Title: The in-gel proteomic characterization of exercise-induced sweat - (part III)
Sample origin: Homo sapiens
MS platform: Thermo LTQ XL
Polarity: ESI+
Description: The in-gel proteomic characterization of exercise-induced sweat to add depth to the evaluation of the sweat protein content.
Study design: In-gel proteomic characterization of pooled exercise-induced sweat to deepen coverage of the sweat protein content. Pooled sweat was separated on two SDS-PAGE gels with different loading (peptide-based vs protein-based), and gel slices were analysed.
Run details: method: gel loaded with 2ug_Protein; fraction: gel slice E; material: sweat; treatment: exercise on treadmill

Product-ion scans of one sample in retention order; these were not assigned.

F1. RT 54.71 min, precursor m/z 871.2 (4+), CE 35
Masse 544.4 Int. 50
Masse 799.4 Int. 59
Masse 853.7 Int. 34
Masse 971.6 Int. 25
Masse 1055.8 Int. 30
Masse 1087.2 Int. 28
Masse 1087.8 Int. 70
Masse 1149.0 Int. 55
Masse 1198.2 Int. 100
Masse 1198.9 Int. 67

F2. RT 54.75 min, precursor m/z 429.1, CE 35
Masse 319.0 Int. 6
Masse 334.2 Int. 2
Masse 341.0 Int. 100
Masse 358.0 Int. 4
Masse 358.8 Int. 8
Masse 370.1 Int. 2
Masse 410.1 Int. 3
Masse 411.1 Int. 9

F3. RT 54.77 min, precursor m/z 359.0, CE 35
Masse 269.1 Int. 14
Masse 270.0 Int. 25
Masse 271.1 Int. 6
Masse 314.8 Int. 7
Masse 317.4 Int. 5
Masse 318.1 Int. 7
Masse 327.0 Int. 8
Masse 341.0 Int. 100
Masse 343.1 Int. 5
Masse 358.9 Int. 6

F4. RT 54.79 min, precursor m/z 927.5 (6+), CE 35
Masse 780.3 Int. 51
Masse 882.5 Int. 33
Masse 903.9 Int. 83
Masse 968.6 Int. 51
Masse 1129.7 Int. 52
Masse 1138.3 Int. 48
Masse 1144.6 Int. 44
Masse 1157.8 Int. 47
Masse 1197.1 Int. 56
Masse 1201.4 Int. 100

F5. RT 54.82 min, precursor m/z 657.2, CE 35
Masse 204.0 Int. 27
Masse 274.2 Int. 18
Masse 292.0 Int. 15
Masse 366.2 Int. 100
Masse 543.1 Int. 11
Masse 597.8 Int. 21
Masse 610.8 Int. 8
Masse 620.3 Int. 10
Masse 639.0 Int. 50
Masse 639.7 Int. 9

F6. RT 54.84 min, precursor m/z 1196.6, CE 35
Masse 710.5 Int. 100
Masse 980.3 Int. 6
Masse 1052.7 Int. 9
Masse 1156.7 Int. 9
Masse 1161.2 Int. 14
Masse 1162.1 Int. 9
Masse 1171.4 Int. 6
Masse 1178.1 Int. 20
Masse 1178.9 Int. 33
Masse 1179.8 Int. 46

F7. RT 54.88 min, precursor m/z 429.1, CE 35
Masse 318.9 Int. 6
Masse 334.1 Int. 5
Masse 335.2 Int. 2
Masse 341.1 Int. 100
Masse 358.2 Int. 8
Masse 358.9 Int. 5
Masse 370.1 Int. 3
Masse 410.3 Int. 5
Masse 411.1 Int. 10

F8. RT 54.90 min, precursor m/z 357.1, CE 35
Masse 269.0 Int. 9
Masse 270.0 Int. 22
Masse 270.9 Int. 11
Masse 299.0 Int. 6
Masse 302.2 Int. 8
Masse 315.2 Int. 4
Masse 318.2 Int. 7
Masse 327.1 Int. 9
Masse 340.3 Int. 22
Masse 341.0 Int. 100

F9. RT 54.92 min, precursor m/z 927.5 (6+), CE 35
Masse 758.6 Int. 71
Masse 813.2 Int. 57
Masse 903.8 Int. 74
Masse 909.5 Int. 100
Masse 915.5 Int. 45
Masse 1129.6 Int. 52
Masse 1196.8 Int. 42
Masse 1200.9 Int. 69
Masse 1201.6 Int. 86
Masse 1296.4 Int. 60

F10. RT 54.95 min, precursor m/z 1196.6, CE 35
Masse 693.5 Int. 6
Masse 710.5 Int. 100
Masse 939.9 Int. 7
Masse 1094.8 Int. 7
Masse 1148.6 Int. 5
Masse 1159.9 Int. 7
Masse 1161.0 Int. 8
Masse 1166.5 Int. 16
Masse 1178.6 Int. 48
Masse 1179.7 Int. 44

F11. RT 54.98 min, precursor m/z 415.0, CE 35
Masse 321.2 Int. 3
Masse 327.0 Int. 100
Masse 344.7 Int. 14
Masse 358.3 Int. 4
Masse 395.1 Int. 2
Masse 396.1 Int. 9
Masse 397.1 Int. 17
Masse 398.0 Int. 2
Masse 399.2 Int. 6

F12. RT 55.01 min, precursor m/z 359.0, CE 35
Masse 268.1 Int. 6
Masse 269.0 Int. 14
Masse 270.0 Int. 23
Masse 271.1 Int. 8
Masse 318.0 Int. 6
Masse 327.1 Int. 12
Masse 338.8 Int. 8
Masse 340.3 Int. 23
Masse 341.1 Int. 100
Masse 342.1 Int. 6

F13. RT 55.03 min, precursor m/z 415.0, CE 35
Masse 301.0 Int. 3
Masse 321.1 Int. 3
Masse 326.5 Int. 9
Masse 327.1 Int. 100
Masse 344.6 Int. 10
Masse 358.2 Int. 4
Masse 396.3 Int. 16
Masse 397.1 Int. 18
Masse 399.1 Int. 3
Masse 415.0 Int. 3

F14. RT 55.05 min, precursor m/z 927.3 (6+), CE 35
Masse 715.0 Int. 56
Masse 780.1 Int. 100
Masse 858.4 Int. 74
Masse 900.1 Int. 66
Masse 968.1 Int. 56
Masse 972.9 Int. 88
Masse 1139.0 Int. 56
Masse 1157.9 Int. 72
Masse 1179.6 Int. 62
Masse 1201.0 Int. 58

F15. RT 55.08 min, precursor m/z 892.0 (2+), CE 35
Masse 678.5 Int. 9
Masse 696.5 Int. 38
Masse 728.6 Int. 9
Masse 771.1 Int. 46
Masse 866.2 Int. 6
Masse 873.2 Int. 14
Masse 988.9 Int. 8
Masse 999.5 Int. 6
Masse 1087.6 Int. 100
Masse 1186.7 Int. 19

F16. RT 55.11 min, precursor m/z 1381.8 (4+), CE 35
Masse 839.6 Int. 34
Masse 1126.0 Int. 38
Masse 1353.6 Int. 39
Masse 1363.8 Int. 40
Masse 1477.3 Int. 40
Masse 1513.8 Int. 33
Masse 1525.9 Int. 66
Masse 1622.9 Int. 100
Masse 1744.6 Int. 33
Masse 1980.4 Int. 26

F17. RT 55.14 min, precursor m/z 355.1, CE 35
Masse 267.0 Int. 100
Masse 284.9 Int. 14
Masse 337.0 Int. 5
Masse 339.1 Int. 5

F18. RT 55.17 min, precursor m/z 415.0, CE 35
Masse 301.0 Int. 3
Masse 321.0 Int. 3
Masse 327.0 Int. 100
Masse 344.2 Int. 4
Masse 345.0 Int. 8
Masse 369.1 Int. 4
Masse 395.0 Int. 2
Masse 396.3 Int. 8
Masse 397.1 Int. 16
Masse 399.1 Int. 5

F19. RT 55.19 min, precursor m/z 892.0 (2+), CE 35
Masse 678.4 Int. 15
Masse 696.4 Int. 23
Masse 728.7 Int. 10
Masse 771.0 Int. 79
Masse 777.1 Int. 13
Masse 828.5 Int. 9
Masse 872.8 Int. 17
Masse 873.7 Int. 16
Masse 1087.6 Int. 100
Masse 1186.7 Int. 28

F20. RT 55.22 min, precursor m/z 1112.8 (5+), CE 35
Masse 1053.3 Int. 51
Masse 1094.6 Int. 49
Masse 1138.9 Int. 78
Masse 1196.2 Int. 67
Masse 1201.4 Int. 55
Masse 1224.9 Int. 100
Masse 1245.5 Int. 53
Masse 1253.2 Int. 69
Masse 1375.4 Int. 58
Masse 1437.8 Int. 62

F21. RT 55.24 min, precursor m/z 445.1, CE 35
Masse 341.0 Int. 31
Masse 350.9 Int. 6
Masse 370.6 Int. 4
Masse 385.9 Int. 6
Masse 398.8 Int. 9
Masse 401.2 Int. 6
Masse 408.6 Int. 4
Masse 425.0 Int. 6
Masse 427.0 Int. 52
Masse 429.0 Int. 100

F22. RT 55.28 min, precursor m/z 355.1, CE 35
Masse 267.0 Int. 100
Masse 284.9 Int. 13
Masse 337.1 Int. 6
Masse 339.0 Int. 4

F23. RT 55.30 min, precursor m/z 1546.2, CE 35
Masse 825.3 Int. 23
Masse 984.9 Int. 22
Masse 1074.5 Int. 23
Masse 1343.5 Int. 16
Masse 1412.4 Int. 12
Masse 1491.9 Int. 39
Masse 1507.5 Int. 10
Masse 1515.6 Int. 34
Masse 1518.4 Int. 100
Masse 1527.4 Int. 42

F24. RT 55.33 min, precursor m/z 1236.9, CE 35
Masse 945.6 Int. 17
Masse 1103.0 Int. 31
Masse 1122.6 Int. 14
Masse 1177.8 Int. 24
Masse 1193.3 Int. 12
Masse 1195.7 Int. 35
Masse 1200.7 Int. 18
Masse 1204.3 Int. 22
Masse 1214.7 Int. 24
Masse 1218.8 Int. 100

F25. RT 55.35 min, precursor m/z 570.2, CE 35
Masse 384.3 Int. 100
Masse 385.3 Int. 22
Masse 398.3 Int. 5
Masse 399.1 Int. 4
Masse 400.3 Int. 10
Masse 455.6 Int. 5
Masse 456.3 Int. 4
Masse 510.9 Int. 15
Masse 524.1 Int. 4
Masse 552.2 Int. 27

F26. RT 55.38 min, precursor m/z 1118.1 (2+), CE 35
Masse 991.9 Int. 49
Masse 1023.5 Int. 57
Masse 1075.1 Int. 53
Masse 1078.2 Int. 49
Masse 1099.6 Int. 43
Masse 1171.2 Int. 68
Masse 1175.0 Int. 53
Masse 1212.7 Int. 100
Masse 1223.8 Int. 85
Masse 1641.7 Int. 47

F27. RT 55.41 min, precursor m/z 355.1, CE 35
Masse 266.9 Int. 100
Masse 269.0 Int. 2
Masse 284.5 Int. 2
Masse 285.1 Int. 11
Masse 337.2 Int. 4
Masse 339.2 Int. 4

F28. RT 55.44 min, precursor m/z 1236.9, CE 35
Masse 845.9 Int. 18
Masse 944.7 Int. 22
Masse 984.6 Int. 32
Masse 1013.1 Int. 17
Masse 1043.3 Int. 44
Masse 1092.7 Int. 34
Masse 1175.1 Int. 18
Masse 1178.4 Int. 50
Masse 1217.8 Int. 26
Masse 1219.1 Int. 100

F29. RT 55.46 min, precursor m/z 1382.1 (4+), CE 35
Masse 710.6 Int. 75
Masse 711.5 Int. 80
Masse 1145.9 Int. 57
Masse 1230.3 Int. 44
Masse 1349.8 Int. 44
Masse 1359.2 Int. 80
Masse 1363.8 Int. 69
Masse 1364.9 Int. 75
Masse 1622.4 Int. 100
Masse 1712.2 Int. 58

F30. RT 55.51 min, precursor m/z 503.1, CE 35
Masse 221.2 Int. 7
Masse 281.1 Int. 100
Masse 298.8 Int. 6
Masse 341.1 Int. 11
Masse 415.1 Int. 20
Masse 443.1 Int. 6
Masse 444.0 Int. 7
Masse 484.6 Int. 20
Masse 485.3 Int. 14
Masse 503.0 Int. 6

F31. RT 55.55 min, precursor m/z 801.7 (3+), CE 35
Masse 469.3 Int. 20
Masse 597.4 Int. 14
Masse 723.9 Int. 15
Masse 904.1 Int. 21
Masse 939.6 Int. 11
Masse 959.4 Int. 11
Masse 968.0 Int. 29
Masse 968.7 Int. 19
Masse 1041.8 Int. 26
Masse 1115.4 Int. 100

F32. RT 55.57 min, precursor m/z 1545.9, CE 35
Masse 1187.9 Int. 17
Masse 1242.9 Int. 28
Masse 1260.0 Int. 12
Masse 1318.6 Int. 16
Masse 1400.6 Int. 11
Masse 1507.2 Int. 31
Masse 1509.1 Int. 100
Masse 1516.2 Int. 59
Masse 1519.9 Int. 15
Masse 1525.8 Int. 26

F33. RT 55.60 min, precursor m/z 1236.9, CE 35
Masse 1066.7 Int. 34
Masse 1116.3 Int. 79
Masse 1123.3 Int. 48
Masse 1146.7 Int. 55
Masse 1153.1 Int. 58
Masse 1168.9 Int. 100
Masse 1207.0 Int. 56
Masse 1214.8 Int. 62
Masse 1218.4 Int. 35
Masse 1221.6 Int. 80

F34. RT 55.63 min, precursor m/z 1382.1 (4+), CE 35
Masse 710.5 Int. 100
Masse 711.5 Int. 56
Masse 1197.9 Int. 54
Masse 1308.4 Int. 49
Masse 1362.2 Int. 73
Masse 1364.9 Int. 80
Masse 1526.3 Int. 74
Masse 1573.7 Int. 79
Masse 1622.4 Int. 94
Masse 1897.8 Int. 48

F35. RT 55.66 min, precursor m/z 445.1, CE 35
Masse 341.1 Int. 29
Masse 347.1 Int. 5
Masse 351.1 Int. 5
Masse 386.2 Int. 7
Masse 404.0 Int. 7
Masse 424.9 Int. 5
Masse 426.0 Int. 5
Masse 427.0 Int. 52
Masse 428.5 Int. 28
Masse 429.2 Int. 100

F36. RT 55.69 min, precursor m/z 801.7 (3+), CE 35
Masse 469.4 Int. 24
Masse 547.8 Int. 13
Masse 724.0 Int. 17
Masse 790.1 Int. 15
Masse 904.0 Int. 16
Masse 939.5 Int. 16
Masse 968.2 Int. 39
Masse 1041.9 Int. 27
Masse 1106.3 Int. 15
Masse 1115.3 Int. 100

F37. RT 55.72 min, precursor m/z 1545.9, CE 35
Masse 1358.0 Int. 20
Masse 1377.4 Int. 29
Masse 1401.3 Int. 52
Masse 1403.4 Int. 17
Masse 1453.3 Int. 44
Masse 1473.3 Int. 28
Masse 1501.7 Int. 17
Masse 1510.3 Int. 36
Masse 1514.3 Int. 100
Masse 1521.6 Int. 22

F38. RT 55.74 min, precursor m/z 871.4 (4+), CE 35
Masse 544.4 Int. 23
Masse 756.9 Int. 22
Masse 799.1 Int. 31
Masse 852.7 Int. 20
Masse 853.6 Int. 21
Masse 972.1 Int. 19
Masse 1055.6 Int. 21
Masse 1087.6 Int. 35
Masse 1148.5 Int. 25
Masse 1198.3 Int. 100

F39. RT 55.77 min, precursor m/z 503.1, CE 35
Masse 221.2 Int. 12
Masse 281.1 Int. 100
Masse 299.0 Int. 5
Masse 341.0 Int. 15
Masse 408.9 Int. 5
Masse 415.1 Int. 27
Masse 461.5 Int. 5
Masse 467.1 Int. 6
Masse 484.2 Int. 11
Masse 485.1 Int. 19

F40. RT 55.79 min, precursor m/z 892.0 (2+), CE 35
Masse 579.3 Int. 10
Masse 678.3 Int. 10
Masse 696.5 Int. 45
Masse 771.1 Int. 58
Masse 771.8 Int. 16
Masse 873.4 Int. 11
Masse 923.5 Int. 9
Masse 1087.6 Int. 100
Masse 1088.6 Int. 61
Masse 1186.7 Int. 25

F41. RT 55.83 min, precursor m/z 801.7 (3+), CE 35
Masse 469.4 Int. 24
Masse 547.8 Int. 28
Masse 724.1 Int. 31
Masse 904.2 Int. 26
Masse 939.6 Int. 23
Masse 968.1 Int. 38
Masse 968.8 Int. 20
Masse 1041.8 Int. 44
Masse 1115.1 Int. 100
Masse 1115.7 Int. 49

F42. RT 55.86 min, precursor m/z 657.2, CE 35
Masse 204.0 Int. 36
Masse 366.2 Int. 100
Masse 543.0 Int. 19
Masse 598.1 Int. 18
Masse 610.8 Int. 15
Masse 621.0 Int. 13
Masse 629.1 Int. 12
Masse 638.5 Int. 18
Masse 639.1 Int. 49
Masse 648.0 Int. 16

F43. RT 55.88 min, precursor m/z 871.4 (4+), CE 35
Masse 544.5 Int. 78
Masse 757.0 Int. 18
Masse 766.5 Int. 23
Masse 799.2 Int. 60
Masse 800.0 Int. 21
Masse 853.2 Int. 30
Masse 1087.7 Int. 61
Masse 1148.9 Int. 45
Masse 1198.0 Int. 77
Masse 1198.7 Int. 100

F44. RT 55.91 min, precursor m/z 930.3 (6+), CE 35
Masse 758.4 Int. 83
Masse 903.1 Int. 47
Masse 907.0 Int. 70
Masse 912.2 Int. 49
Masse 960.8 Int. 100
Masse 1064.1 Int. 45
Masse 1138.5 Int. 56
Masse 1163.5 Int. 43
Masse 1183.8 Int. 39
Masse 1205.3 Int. 74

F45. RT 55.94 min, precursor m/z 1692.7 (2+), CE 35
Masse 1260.1 Int. 60
Masse 1568.6 Int. 73
Masse 1619.0 Int. 61
Masse 1639.4 Int. 100
Masse 1670.9 Int. 72
Masse 1793.2 Int. 86
Masse 1845.4 Int. 71
Masse 1859.0 Int. 67
Masse 1925.5 Int. 61
Masse 1952.1 Int. 75

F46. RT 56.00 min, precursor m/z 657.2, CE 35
Masse 204.0 Int. 35
Masse 274.1 Int. 13
Masse 292.1 Int. 18
Masse 366.2 Int. 100
Masse 543.2 Int. 18
Masse 597.8 Int. 24
Masse 611.2 Int. 14
Masse 621.3 Int. 27
Masse 636.8 Int. 12
Masse 639.1 Int. 45

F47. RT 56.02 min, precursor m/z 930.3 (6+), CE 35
Masse 858.8 Int. 64
Masse 906.9 Int. 79
Masse 911.9 Int. 78
Masse 913.8 Int. 100
Masse 915.8 Int. 63
Masse 943.6 Int. 55
Masse 960.9 Int. 51
Masse 1006.5 Int. 60
Masse 1133.5 Int. 79
Masse 1138.4 Int. 53

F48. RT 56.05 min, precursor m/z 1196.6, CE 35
Masse 710.5 Int. 100
Masse 914.5 Int. 9
Masse 1096.1 Int. 14
Masse 1154.7 Int. 7
Masse 1161.6 Int. 16
Masse 1166.1 Int. 18
Masse 1167.6 Int. 8
Masse 1176.0 Int. 6
Masse 1178.7 Int. 49
Masse 1179.7 Int. 29

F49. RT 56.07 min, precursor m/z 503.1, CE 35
Masse 221.1 Int. 5
Masse 265.0 Int. 8
Masse 281.0 Int. 100
Masse 298.4 Int. 5
Masse 299.1 Int. 5
Masse 341.0 Int. 9
Masse 415.1 Int. 34
Masse 444.1 Int. 7
Masse 484.3 Int. 11
Masse 485.0 Int. 26

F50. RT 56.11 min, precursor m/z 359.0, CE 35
Masse 268.1 Int. 7
Masse 269.1 Int. 12
Masse 270.0 Int. 33
Masse 271.0 Int. 7
Masse 318.0 Int. 6
Masse 327.1 Int. 10
Masse 340.3 Int. 18
Masse 341.0 Int. 100
Masse 342.7 Int. 7
Masse 358.7 Int. 7

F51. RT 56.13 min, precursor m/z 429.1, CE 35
Masse 319.0 Int. 6
Masse 335.0 Int. 3
Masse 341.0 Int. 100
Masse 358.0 Int. 4
Masse 358.7 Int. 6
Masse 387.7 Int. 3
Masse 410.3 Int. 5
Masse 411.2 Int. 8

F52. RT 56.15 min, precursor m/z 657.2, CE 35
Masse 203.9 Int. 40
Masse 274.1 Int. 13
Masse 291.9 Int. 15
Masse 366.2 Int. 100
Masse 542.5 Int. 9
Masse 597.9 Int. 12
Masse 610.9 Int. 15
Masse 638.6 Int. 24
Masse 639.3 Int. 19
Masse 647.0 Int. 7

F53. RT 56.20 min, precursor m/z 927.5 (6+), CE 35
Masse 812.9 Int. 60
Masse 858.3 Int. 60
Masse 904.1 Int. 100
Masse 909.2 Int. 91
Masse 996.9 Int. 58
Masse 1110.9 Int. 52
Masse 1130.4 Int. 68
Masse 1144.3 Int. 57
Masse 1181.7 Int. 46
Masse 1201.4 Int. 53

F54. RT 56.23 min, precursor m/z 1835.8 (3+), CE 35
Masse 1466.7 Int. 8
Masse 1520.8 Int. 3
Masse 1588.0 Int. 8
Masse 1593.4 Int. 30
Masse 1636.5 Int. 6
Masse 1642.1 Int. 100
Masse 1642.8 Int. 10
Masse 1692.4 Int. 3
Masse 1739.1 Int. 33
Masse 1943.2 Int. 4

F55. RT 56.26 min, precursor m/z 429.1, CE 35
Masse 319.1 Int. 4
Masse 335.1 Int. 3
Masse 341.0 Int. 100
Masse 358.2 Int. 6
Masse 358.8 Int. 6
Masse 410.2 Int. 3
Masse 411.0 Int. 10

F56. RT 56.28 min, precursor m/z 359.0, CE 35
Masse 268.1 Int. 7
Masse 269.0 Int. 19
Masse 269.9 Int. 19
Masse 271.0 Int. 10
Masse 314.8 Int. 7
Masse 322.9 Int. 8
Masse 327.0 Int. 14
Masse 340.5 Int. 24
Masse 341.1 Int. 100
Masse 342.1 Int. 7

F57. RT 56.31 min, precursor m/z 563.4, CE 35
Masse 429.3 Int. 30
Masse 447.5 Int. 24
Masse 469.0 Int. 36
Masse 475.1 Int. 24
Masse 487.3 Int. 22
Masse 503.9 Int. 29
Masse 505.4 Int. 45
Masse 526.9 Int. 20
Masse 544.4 Int. 22
Masse 545.1 Int. 100

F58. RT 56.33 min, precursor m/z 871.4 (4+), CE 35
Masse 544.5 Int. 51
Masse 799.2 Int. 24
Masse 852.6 Int. 27
Masse 856.8 Int. 26
Masse 971.5 Int. 22
Masse 980.0 Int. 29
Masse 1087.1 Int. 26
Masse 1087.7 Int. 74
Masse 1148.6 Int. 27
Masse 1198.2 Int. 100

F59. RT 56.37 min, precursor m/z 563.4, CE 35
Masse 429.4 Int. 51
Masse 447.4 Int. 43
Masse 449.1 Int. 52
Masse 475.2 Int. 39
Masse 487.5 Int. 63
Masse 503.9 Int. 44
Masse 505.5 Int. 60
Masse 518.8 Int. 33
Masse 544.8 Int. 100
Masse 545.4 Int. 67

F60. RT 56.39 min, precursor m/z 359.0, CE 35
Masse 269.3 Int. 11
Masse 270.1 Int. 13
Masse 271.2 Int. 7
Masse 285.2 Int. 5
Masse 313.0 Int. 4
Masse 327.3 Int. 6
Masse 330.9 Int. 4
Masse 339.1 Int. 4
Masse 341.0 Int. 100
Masse 358.7 Int. 7

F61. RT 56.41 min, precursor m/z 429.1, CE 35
Masse 319.0 Int. 4
Masse 335.0 Int. 3
Masse 341.0 Int. 100
Masse 357.8 Int. 3
Masse 358.6 Int. 7
Masse 387.3 Int. 2
Masse 410.2 Int. 4
Masse 411.1 Int. 6

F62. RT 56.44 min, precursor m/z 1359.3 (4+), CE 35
Masse 1042.8 Int. 33
Masse 1175.3 Int. 34
Masse 1327.1 Int. 34
Masse 1332.5 Int. 32
Masse 1337.9 Int. 32
Masse 1392.1 Int. 31
Masse 1497.3 Int. 100
Masse 1522.8 Int. 87
Masse 1612.9 Int. 45
Masse 1614.0 Int. 32

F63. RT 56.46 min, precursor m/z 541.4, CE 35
Masse 175.0 Int. 27
Masse 233.1 Int. 35
Masse 290.9 Int. 34
Masse 427.0 Int. 14
Masse 447.0 Int. 18
Masse 482.1 Int. 23
Masse 483.1 Int. 18
Masse 521.0 Int. 18
Masse 523.1 Int. 100
Masse 524.1 Int. 28

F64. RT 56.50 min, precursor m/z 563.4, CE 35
Masse 273.3 Int. 33
Masse 331.2 Int. 43
Masse 371.2 Int. 47
Masse 429.3 Int. 52
Masse 447.3 Int. 38
Masse 487.5 Int. 73
Masse 488.5 Int. 25
Masse 505.2 Int. 66
Masse 544.5 Int. 25
Masse 545.3 Int. 100

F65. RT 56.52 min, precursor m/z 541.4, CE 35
Masse 175.0 Int. 55
Masse 232.9 Int. 64
Masse 290.9 Int. 75
Masse 349.0 Int. 31
Masse 447.1 Int. 30
Masse 482.0 Int. 42
Masse 495.3 Int. 24
Masse 505.0 Int. 33
Masse 522.9 Int. 100
Masse 524.0 Int. 30

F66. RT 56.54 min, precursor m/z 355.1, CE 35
Masse 267.0 Int. 100
Masse 285.0 Int. 17
Masse 337.1 Int. 4
Masse 339.2 Int. 4

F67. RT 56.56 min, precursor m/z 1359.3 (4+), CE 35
Masse 1305.3 Int. 46
Masse 1334.7 Int. 45
Masse 1341.1 Int. 38
Masse 1481.3 Int. 54
Masse 1497.8 Int. 100
Masse 1525.0 Int. 48
Masse 1549.3 Int. 69
Masse 1642.5 Int. 40
Masse 1779.4 Int. 41
Masse 1824.0 Int. 33

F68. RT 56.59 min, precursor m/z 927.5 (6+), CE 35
Masse 903.6 Int. 82
Masse 909.1 Int. 82
Masse 968.6 Int. 84
Masse 973.0 Int. 84
Masse 1008.5 Int. 78
Masse 1009.5 Int. 83
Masse 1129.6 Int. 89
Masse 1158.1 Int. 94
Masse 1179.5 Int. 100
Masse 1201.6 Int. 79

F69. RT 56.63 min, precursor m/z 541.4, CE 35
Masse 175.1 Int. 78
Masse 232.5 Int. 42
Masse 233.2 Int. 100
Masse 291.0 Int. 70
Masse 348.5 Int. 32
Masse 481.9 Int. 46
Masse 483.1 Int. 29
Masse 522.6 Int. 69
Masse 523.2 Int. 68
Masse 524.2 Int. 38

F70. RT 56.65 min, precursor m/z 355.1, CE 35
Masse 267.0 Int. 100
Masse 284.9 Int. 12
Masse 336.3 Int. 3
Masse 337.1 Int. 4
Masse 339.1 Int. 4

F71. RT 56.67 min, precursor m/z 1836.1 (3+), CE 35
Masse 1571.4 Int. 36
Masse 1738.4 Int. 100
Masse 1762.1 Int. 14

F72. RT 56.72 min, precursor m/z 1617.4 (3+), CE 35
Masse 937.3 Int. 17
Masse 1204.6 Int. 18
Masse 1490.7 Int. 27
Masse 1589.8 Int. 36
Masse 1591.3 Int. 30
Masse 1821.8 Int. 48
Masse 1899.1 Int. 100

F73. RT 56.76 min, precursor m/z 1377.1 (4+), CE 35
Masse 1168.8 Int. 25
Masse 1335.9 Int. 13
Masse 1344.8 Int. 22
Masse 1346.0 Int. 20
Masse 1466.4 Int. 14
Masse 1471.3 Int. 32
Masse 1520.1 Int. 53
Masse 1617.2 Int. 100
Masse 1739.0 Int. 27
Masse 1833.4 Int. 13

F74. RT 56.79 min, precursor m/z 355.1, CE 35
Masse 267.0 Int. 100
Masse 284.8 Int. 13
Masse 337.0 Int. 4
Masse 339.1 Int. 6

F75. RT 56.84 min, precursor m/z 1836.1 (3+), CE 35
Masse 1471.9 Int. 4
Masse 1593.3 Int. 6
Masse 1593.9 Int. 8
Masse 1617.5 Int. 14
Masse 1642.1 Int. 100
Masse 1643.1 Int. 8
Masse 1738.9 Int. 29
Masse 1740.0 Int. 9
Masse 1753.0 Int. 5
Masse 1787.6 Int. 4

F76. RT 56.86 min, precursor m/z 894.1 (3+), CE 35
Masse 469.4 Int. 27
Masse 772.5 Int. 44
Masse 848.6 Int. 21
Masse 875.7 Int. 100
Masse 876.8 Int. 29
Masse 920.9 Int. 17
Masse 1042.9 Int. 19
Masse 1089.6 Int. 25
Masse 1090.8 Int. 22
Masse 1107.2 Int. 20

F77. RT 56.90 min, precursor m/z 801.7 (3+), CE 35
Masse 469.3 Int. 29
Masse 548.0 Int. 31
Masse 597.3 Int. 24
Masse 724.0 Int. 28
Masse 904.1 Int. 36
Masse 968.1 Int. 55
Masse 1041.8 Int. 38
Masse 1106.3 Int. 23
Masse 1115.0 Int. 100
Masse 1115.6 Int. 75

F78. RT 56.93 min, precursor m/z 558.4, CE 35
Masse 175.0 Int. 4
Masse 233.0 Int. 5
Masse 290.5 Int. 2
Masse 291.2 Int. 6
Masse 348.9 Int. 6
Masse 499.1 Int. 3
Masse 540.0 Int. 13
Masse 541.2 Int. 100

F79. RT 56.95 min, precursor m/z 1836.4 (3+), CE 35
Masse 523.6 Int. 7
Masse 1412.1 Int. 15
Masse 1520.1 Int. 33
Masse 1580.5 Int. 25
Masse 1641.8 Int. 84
Masse 1739.1 Int. 16
Masse 1752.5 Int. 14
Masse 1943.6 Int. 100

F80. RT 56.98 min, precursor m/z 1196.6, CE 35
Masse 675.3 Int. 5
Masse 710.5 Int. 100
Masse 1052.4 Int. 6
Masse 1120.7 Int. 7
Masse 1154.0 Int. 9
Masse 1161.8 Int. 6
Masse 1175.5 Int. 6
Masse 1178.1 Int. 10
Masse 1178.9 Int. 56
Masse 1179.7 Int. 30

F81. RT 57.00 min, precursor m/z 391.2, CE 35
Masse 297.0 Int. 42
Masse 332.0 Int. 12
Masse 334.1 Int. 13
Masse 335.3 Int. 35
Masse 350.1 Int. 22
Masse 355.1 Int. 9
Masse 362.7 Int. 9
Masse 372.5 Int. 21
Masse 373.1 Int. 100
Masse 374.1 Int. 13

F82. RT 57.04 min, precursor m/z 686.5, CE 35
Masse 510.7 Int. 2
Masse 511.3 Int. 4
Masse 571.8 Int. 3
Masse 668.5 Int. 100

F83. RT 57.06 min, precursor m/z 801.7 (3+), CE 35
Masse 469.4 Int. 19
Masse 547.8 Int. 9
Masse 597.2 Int. 8
Masse 723.9 Int. 11
Masse 904.0 Int. 15
Masse 939.5 Int. 14
Masse 968.2 Int. 36
Masse 1041.4 Int. 11
Masse 1106.6 Int. 14
Masse 1115.4 Int. 100

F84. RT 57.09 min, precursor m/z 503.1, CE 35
Masse 221.2 Int. 5
Masse 281.1 Int. 100
Masse 298.5 Int. 5
Masse 341.1 Int. 13
Masse 389.2 Int. 5
Masse 409.3 Int. 15
Masse 415.0 Int. 20
Masse 461.5 Int. 5
Masse 484.4 Int. 9
Masse 485.2 Int. 38

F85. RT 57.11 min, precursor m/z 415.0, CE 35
Masse 300.9 Int. 2
Masse 320.9 Int. 3
Masse 327.1 Int. 100
Masse 344.8 Int. 7
Masse 373.9 Int. 2
Masse 379.1 Int. 2
Masse 395.4 Int. 3
Masse 396.3 Int. 10
Masse 397.1 Int. 11
Masse 399.1 Int. 5

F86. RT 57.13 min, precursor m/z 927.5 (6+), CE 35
Masse 813.1 Int. 36
Masse 854.3 Int. 44
Masse 858.6 Int. 55
Masse 903.7 Int. 36
Masse 908.8 Int. 58
Masse 911.2 Int. 43
Masse 957.7 Int. 93
Masse 1179.3 Int. 81
Masse 1192.6 Int. 40
Masse 1201.4 Int. 100

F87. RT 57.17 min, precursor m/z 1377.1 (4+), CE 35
Masse 1340.9 Int. 28
Masse 1465.5 Int. 28
Masse 1483.2 Int. 21
Masse 1520.3 Int. 82
Masse 1560.0 Int. 19
Masse 1563.5 Int. 38
Masse 1568.7 Int. 18
Masse 1606.9 Int. 23
Masse 1617.4 Int. 100
Masse 1642.2 Int. 19

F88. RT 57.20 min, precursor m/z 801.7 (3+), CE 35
Masse 469.3 Int. 21
Masse 547.8 Int. 15
Masse 604.4 Int. 11
Masse 723.9 Int. 13
Masse 904.1 Int. 19
Masse 939.5 Int. 14
Masse 968.0 Int. 26
Masse 968.7 Int. 17
Masse 1041.6 Int. 19
Masse 1115.3 Int. 100

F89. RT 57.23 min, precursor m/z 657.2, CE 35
Masse 204.1 Int. 38
Masse 274.1 Int. 15
Masse 292.0 Int. 14
Masse 366.1 Int. 100
Masse 542.9 Int. 17
Masse 597.3 Int. 10
Masse 598.0 Int. 12
Masse 636.6 Int. 11
Masse 638.5 Int. 17
Masse 639.3 Int. 22

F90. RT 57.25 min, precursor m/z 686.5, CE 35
Masse 431.0 Int. 3
Masse 550.1 Int. 5
Masse 572.2 Int. 4
Masse 627.1 Int. 11
Masse 640.0 Int. 3
Masse 644.7 Int. 3
Masse 645.8 Int. 4
Masse 666.2 Int. 4
Masse 667.7 Int. 11
Masse 668.4 Int. 100

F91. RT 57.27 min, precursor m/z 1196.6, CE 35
Masse 597.5 Int. 5
Masse 710.4 Int. 100
Masse 730.3 Int. 5
Masse 939.5 Int. 9
Masse 1131.4 Int. 10
Masse 1161.1 Int. 8
Masse 1161.7 Int. 7
Masse 1174.4 Int. 6
Masse 1178.7 Int. 59
Masse 1179.8 Int. 26

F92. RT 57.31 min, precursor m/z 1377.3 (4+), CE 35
Masse 1169.1 Int. 31
Masse 1359.7 Int. 41
Masse 1471.8 Int. 22
Masse 1514.5 Int. 29
Masse 1520.3 Int. 34
Masse 1568.5 Int. 29
Masse 1593.4 Int. 21
Masse 1617.2 Int. 100
Masse 1690.5 Int. 46
Masse 1739.1 Int. 45

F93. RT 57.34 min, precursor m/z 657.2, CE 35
Masse 204.0 Int. 30
Masse 274.0 Int. 15
Masse 292.0 Int. 18
Masse 366.2 Int. 100
Masse 521.2 Int. 12
Masse 543.1 Int. 18
Masse 562.9 Int. 10
Masse 597.8 Int. 15
Masse 638.6 Int. 33
Masse 639.2 Int. 21

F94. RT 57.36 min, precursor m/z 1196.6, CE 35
Masse 600.6 Int. 8
Masse 710.5 Int. 100
Masse 808.5 Int. 10
Masse 1011.4 Int. 9
Masse 1098.7 Int. 7
Masse 1136.7 Int. 8
Masse 1161.7 Int. 18
Masse 1178.0 Int. 11
Masse 1178.8 Int. 70
Masse 1179.7 Int. 41

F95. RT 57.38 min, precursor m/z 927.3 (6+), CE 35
Masse 758.5 Int. 100
Masse 780.0 Int. 52
Masse 900.5 Int. 87
Masse 903.8 Int. 62
Masse 909.1 Int. 53
Masse 944.0 Int. 59
Masse 957.5 Int. 83
Masse 1179.9 Int. 83
Masse 1181.8 Int. 68
Masse 1201.7 Int. 74

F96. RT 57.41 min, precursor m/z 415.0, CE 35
Masse 300.9 Int. 4
Masse 321.1 Int. 3
Masse 327.0 Int. 100
Masse 344.8 Int. 8
Masse 396.1 Int. 6
Masse 397.1 Int. 12
Masse 399.0 Int. 4

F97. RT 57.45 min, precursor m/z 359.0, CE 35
Masse 268.1 Int. 6
Masse 269.0 Int. 10
Masse 270.1 Int. 13
Masse 271.0 Int. 6
Masse 315.1 Int. 7
Masse 323.1 Int. 4
Masse 326.9 Int. 9
Masse 340.4 Int. 18
Masse 341.2 Int. 100
Masse 358.8 Int. 6

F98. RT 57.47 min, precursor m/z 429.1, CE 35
Masse 319.0 Int. 6
Masse 341.1 Int. 100
Masse 358.0 Int. 2
Masse 358.7 Int. 8
Masse 410.3 Int. 3
Masse 411.1 Int. 7

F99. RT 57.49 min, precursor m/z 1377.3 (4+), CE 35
Masse 1300.9 Int. 25
Masse 1304.1 Int. 46
Masse 1341.0 Int. 30
Masse 1397.6 Int. 38
Masse 1469.1 Int. 34
Masse 1495.3 Int. 30
Masse 1558.0 Int. 37
Masse 1617.4 Int. 100
Masse 1639.1 Int. 40
Masse 1824.4 Int. 23

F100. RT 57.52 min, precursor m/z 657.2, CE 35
Masse 204.1 Int. 27
Masse 274.2 Int. 19
Masse 366.2 Int. 100
Masse 501.3 Int. 8
Masse 543.0 Int. 19
Masse 581.8 Int. 8
Masse 598.0 Int. 13
Masse 608.8 Int. 8
Masse 639.0 Int. 53
Masse 644.7 Int. 13
